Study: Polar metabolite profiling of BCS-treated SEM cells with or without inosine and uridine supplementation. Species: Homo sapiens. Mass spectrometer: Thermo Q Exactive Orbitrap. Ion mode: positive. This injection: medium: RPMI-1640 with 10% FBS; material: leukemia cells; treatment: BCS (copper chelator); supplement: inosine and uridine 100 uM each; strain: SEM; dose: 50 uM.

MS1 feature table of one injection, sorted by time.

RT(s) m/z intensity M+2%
571 368.082 5.2e5 -
571 185.092 4.9e5 -
571 167.082 4.5e5 -
571 129.066 4.3e5 -
571 405.113 4.0e5 -
571 245.076 3.9e5 -
571 247.092 3.7e5 -
571 367.070 3.6e5 -
571 258.060 3.6e5 -
571 185.056 3.1e5 -
571 386.092 2.8e5 -
571 306.082 2.7e5 -
571 436.108 2.6e5 -
571 390.102 2.5e5 -
571 202.071 2.5e5 -
571 286.055 2.5e5 -
571 408.113 2.1e5 -
571 273.071 2.1e5 -
571 332.060 1.8e5 -
571 452.103 1.8e5 -
571 224.055 1.8e5 -
571 344.058 1.6e5 -
571 153.066 1.5e5 -
571 212.055 1.4e5 -
571 444.078 1.3e5 -
571 514.121 1.2e5 -
571 300.201 1.1e5 -
571 158.045 1.1e5 -
572 184.137 1.8e5 -
572 318.080 1.3e5 -
572 449.090 1.2e5 -
572 429.063 1.1e5 -
572 186.062 1.0e5 -
572 172.116 8.3e4 -
573 221.077 5.4e5 -
573 478.083 2.1e5 -
573 379.027 1.6e5 -
573 312.114 1.0e5 -
573 138.019 7.9e4 -
573 194.066 6.6e4 -
574 236.076 3.5e5 -
574 209.003 1.6e5 -
574 353.107 1.6e5 -
575 461.358 6.8e5 -
575 164.103 5.5e5 -
575 264.071 3.2e5 -
575 324.058 2.4e5 -
575 172.141 9.9e4 -
575 81.045 7.2e4 -
577 158.154 5.1e5 -
577 391.086 1.6e5 -
577 184.057 1.1e5 -
577 746.567 9.6e4 -
577 174.998 8.8e4 -
578 433.095 2.6e5 -
578 338.076 2.2e5 -
578 106.086 1.1e5 -
578 388.086 9.3e4 -
578 105.110 8.5e4 -
579 335.073 5.4e5 -
579 303.068 2.4e5 -
579 243.026 2.1e5 -
579 248.087 1.7e5 -
579 357.055 1.6e5 -
579 164.128 9.9e4 -
579 350.326 7.9e4 -
580 428.384 1.1e5 -
580 449.337 8.8e4 -
580 283.175 8.3e4 -
581 246.060 3.1e5 -
581 184.049 2.6e5 -
581 447.073 2.4e5 -
581 283.018 1.8e5 -
581 263.054 1.7e5 -
581 340.027 1.6e5 -
581 290.145 1.5e5 -
581 424.089 1.2e5 -
581 265.103 9.6e4 -
581 242.175 9.5e4 -
581 295.211 8.5e4 -
581 149.060 8.0e4 -
581 548.504 7.2e4 -
584 138.091 9.8e4 -
585 344.227 8.0e4 -
585 121.069 6.4e4 -
586 444.379 4.2e5 -
586 214.032 3.5e5 -
586 223.075 2.2e5 -
586 431.079 1.8e5 -
586 412.389 1.4e5 -
586 264.047 1.4e5 -
586 263.049 1.2e5 -
586 302.243 9.3e4 -
586 304.161 8.8e4 -
586 358.367 8.6e4 -
586 262.139 8.4e4 -
586 88.039 7.9e4 -
586 152.071 7.2e4 -
586 280.066 6.8e4 -
587 319.063 7.1e5 -
587 234.077 2.8e5 -
587 442.099 2.0e5 -
587 442.118 2.0e5 -
587 200.164 1.1e5 -
587 248.124 1.1e5 -
587 247.043 9.6e4 -
587 213.160 8.3e4 -
587 138.076 7.1e4 -
587 212.085 7.0e4 -
588 347.071 8.6e5 -
588 231.097 7.8e5 -
588 164.103 5.6e5 -
588 239.066 5.3e5 -
588 312.092 2.7e5 -
588 478.063 1.4e5 -
588 361.037 1.2e5 -
588 285.071 1.0e5 -
588 414.124 8.4e4 -
588 371.315 7.3e4 -
588 310.310 6.6e4 -
588 331.077 6.4e4 -
589 598.000 1.6e5 -
589 421.075 8.8e4 -
589 387.070 8.8e4 -
589 360.054 8.2e4 -
589 150.998 7.7e4 -
589 198.097 6.8e4 -
589 237.196 6.6e4 -
591 317.047 8.0e5 -
591 244.079 4.0e5 -
591 230.027 3.2e5 -
591 245.026 1.6e5 -
591 385.027 1.0e5 -
591 517.130 8.0e4 -
591 482.114 7.2e4 -
591 250.051 5.9e4 -
592 369.053 7.2e5 -
592 329.061 5.4e5 -
592 346.087 1.3e5 -
592 192.987 1.2e5 -
592 156.042 9.5e4 -
592 118.079 9.0e4 -
592 400.305 8.0e4 -
592 811.603 7.1e4 -
592 183.102 6.3e4 -
593 184.067 4.3e5 -
593 299.037 2.6e5 -
593 348.061 1.2e5 -
593 307.076 8.6e4 -
594 403.084 2.0e5 -
594 333.021 1.1e5 -
594 360.139 8.2e4 -
594 460.077 7.7e4 -
595 281.027 1.9e5 -
595 327.032 1.6e5 -
595 184.138 1.6e5 -
595 415.084 1.2e5 -
595 276.155 7.3e4 -
595 156.102 6.0e4 -
596 261.071 9.0e5 -
596 345.042 4.7e5 -
596 230.175 1.0e5 -
596 290.057 8.0e4 -
596 176.103 6.5e4 -
598 363.032 3.1e5 -
598 367.098 2.4e5 -
598 205.082 1.8e5 -
598 463.070 1.2e5 -
598 315.174 8.2e4 -
598 294.115 6.5e4 -
599 277.055 3.0e5 -
599 489.085 2.7e5 -
599 313.029 2.5e5 -
599 242.175 7.8e4 -
599 537.192 7.0e4 -
599 358.367 6.4e4 -
600 340.087 8.7e5 -
600 273.037 6.5e5 -
600 252.993 4.9e5 -
600 200.055 3.3e5 -
600 482.997 1.6e5 -
600 404.060 1.5e5 -
600 389.080 9.2e4 -
600 383.129 8.3e4 -
600 240.050 8.1e4 -
600 142.123 7.9e4 -
600 243.061 7.9e4 -
600 189.039 7.8e4 -
600 326.048 7.7e4 -
600 128.107 7.0e4 -
600 396.113 6.6e4 -
601 348.055 7.4e5 -
601 182.045 2.8e5 -
601 444.080 1.0e5 -
601 708.487 1.0e5 -
602 259.044 6.8e5 -
602 393.102 6.4e5 -
602 227.055 3.8e5 -
602 171.005 2.6e5 -
602 167.034 2.3e5 -
602 274.055 2.3e5 -
602 448.119 2.0e5 -
602 411.113 1.6e5 -
602 297.021 1.2e5 -
602 241.032 1.0e5 -
602 268.967 9.1e4 -
602 407.081 8.3e4 -
602 211.024 7.9e4 -
602 282.081 7.3e4 -
602 153.091 6.8e4 -
602 403.118 6.2e4 -
603 305.050 8.1e5 -
603 219.050 6.1e5 -
603 386.092 2.6e5 -
603 213.039 2.1e5 -
603 331.077 1.4e5 -
603 438.095 1.3e5 -
603 97.027 1.2e5 -
603 173.044 1.2e5 -
603 396.094 1.2e5 -
603 341.090 1.1e5 -
603 139.039 1.1e5 -
603 256.175 1.1e5 -
603 169.013 9.5e4 -
603 351.075 9.5e4 -
603 212.055 8.9e4 -
603 144.029 8.1e4 -
603 183.029 8.0e4 -
603 171.029 7.9e4 -
603 149.060 6.7e4 -
605 275.039 8.0e5 -
605 249.060 3.8e5 -
605 469.000 2.4e5 -
605 201.039 2.2e5 -
605 349.087 2.0e5 -
605 313.066 1.8e5 -
605 452.103 1.4e5 -
605 361.076 1.4e5 -
605 265.055 1.1e5 -
606 447.018 8.5e5 -
606 304.066 6.8e5 -
606 589.044 5.6e5 -
606 446.022 2.5e5 -
606 458.022 2.4e5 -
606 476.033 1.8e5 -
606 611.025 1.4e5 -
606 225.039 1.3e5 -
606 462.978 1.3e5 -
606 683.070 1.2e5 -
606 300.092 8.7e4 -
606 214.099 8.7e4 -
606 554.010 8.3e4 -
606 197.045 7.7e4 -
606 229.034 7.6e4 -
606 458.114 7.4e4 -
606 124.024 7.2e4 -
606 308.069 7.1e4 -
606 215.055 6.8e4 -
607 350.071 6.3e5 -
607 441.066 5.1e5 -
607 334.076 4.1e5 -
607 191.019 2.1e5 -
607 426.068 2.0e5 -
607 243.050 2.0e5 -
607 286.055 1.7e5 -
607 379.086 1.5e5 -
607 228.050 1.2e5 -
607 279.090 9.9e4 -
607 123.080 9.6e4 -
607 288.071 8.6e4 -
607 357.081 8.2e4 -
607 314.146 8.1e4 -
607 356.058 8.1e4 -
607 295.084 7.1e4 -
607 272.037 6.9e4 -
607 226.044 6.9e4 -
607 283.175 6.8e4 -
607 189.196 6.5e4 -
608 363.092 4.7e5 -
608 295.065 2.7e5 -
608 567.061 2.4e5 -
608 287.039 2.3e5 -
608 426.991 1.4e5 -
608 147.029 1.1e5 -
608 168.065 6.8e4 -
608 419.113 6.7e4 -
609 335.058 4.0e5 -
609 184.066 3.7e5 -
609 423.039 1.7e5 -
609 257.029 9.5e4 -
609 292.066 9.3e4 -
609 305.069 8.0e4 -
610 279.071 3.2e5 -
610 330.102 2.4e5 -
610 128.143 8.3e4 -
611 214.091 4.8e5 -
611 484.129 2.2e5 -
611 172.024 1.4e5 -
611 137.065 1.1e5 -
611 912.004 1.1e5 -
611 337.171 9.7e4 -
613 738.995 6.7e5 16
613 261.060 5.4e5 -
613 303.082 3.6e5 -
613 97.028 1.9e5 -
613 627.948 1.8e5 -
613 200.040 1.6e5 -
613 155.034 1.6e5 -
613 176.038 1.2e5 -
613 320.060 1.0e5 -
613 371.315 9.1e4 -
613 241.067 8.4e4 -
613 189.051 8.2e4 -
613 346.057 8.0e4 -
613 400.305 6.7e4 -
613 142.086 6.6e4 -
613 133.079 5.9e4 -
614 286.076 1.9e5 -
614 165.051 1.3e5 -
614 564.920 9.3e4 -
614 422.337 9.2e4 -
614 138.091 7.8e4 -
614 269.211 7.7e4 -
614 103.058 7.0e4 -
614 213.094 6.3e4 -
615 551.953 1.8e5 -
615 345.081 1.2e5 -
615 226.051 1.2e5 -
615 291.032 1.1e5 -
615 81.998 8.6e4 -
615 790.621 8.4e4 -
616 546.999 1.6e5 -
616 231.050 1.3e5 -
616 399.104 1.0e5 -
616 381.103 9.3e4 -
616 708.487 8.5e4 -
616 760.976 8.3e4 -
616 344.227 6.3e4 -
616 753.969 6.3e4 -
617 563.922 1.2e5 -
617 349.075 1.0e5 -
617 567.969 9.3e4 -
617 233.065 9.2e4 -
617 538.084 8.5e4 -
617 152.057 8.4e4 -
618 589.009 1.3e5 -
618 363.068 8.2e4 -
618 81.045 7.5e4 -
618 137.071 6.7e4 -
618 290.240 6.5e4 -
620 303.047 4.3e5 -
620 343.040 7.9e4 -
620 386.049 7.7e4 -
620 182.081 6.7e4 -
621 213.098 7.5e5 -
621 348.070 5.2e5 -
621 364.066 4.0e5 -
621 759.974 2.6e5 -
621 398.073 1.6e5 -
621 293.050 1.1e5 -
621 407.081 7.6e4 -
621 525.030 7.5e4 -
621 218.046 6.7e4 -
621 164.055 6.3e4 -
622 280.066 1.7e5 -
622 545.959 7.1e4 -
623 381.082 6.6e5 -
623 335.071 9.0e4 -
623 315.174 6.5e4 -
624 310.076 1.3e5 -
624 314.146 8.0e4 -
624 548.504 5.4e4 -
624 117.102 5.3e4 -
625 383.081 3.2e5 -
625 202.035 1.5e5 -
625 243.026 1.2e5 -
625 160.097 6.7e4 -
625 408.113 6.1e4 -
625 438.221 5.7e4 -
627 391.044 2.8e5 -
627 247.056 2.6e5 -
627 308.061 7.6e4 -
627 212.085 7.6e4 -
627 134.118 7.1e4 -
628 386.037 7.9e4 -
628 447.346 6.2e4 -
628 458.307 5.5e4 -
629 304.033 6.8e4 -
629 375.053 6.6e4 -
629 485.053 6.5e4 -
629 502.244 6.4e4 -
629 419.112 6.0e4 -
630 205.082 1.5e5 -
630 463.071 1.1e5 -
630 308.069 8.0e4 -
630 260.196 6.8e4 -
630 344.227 6.4e4 -
630 203.062 6.1e4 -
630 254.084 5.6e4 -
631 319.113 2.4e5 -
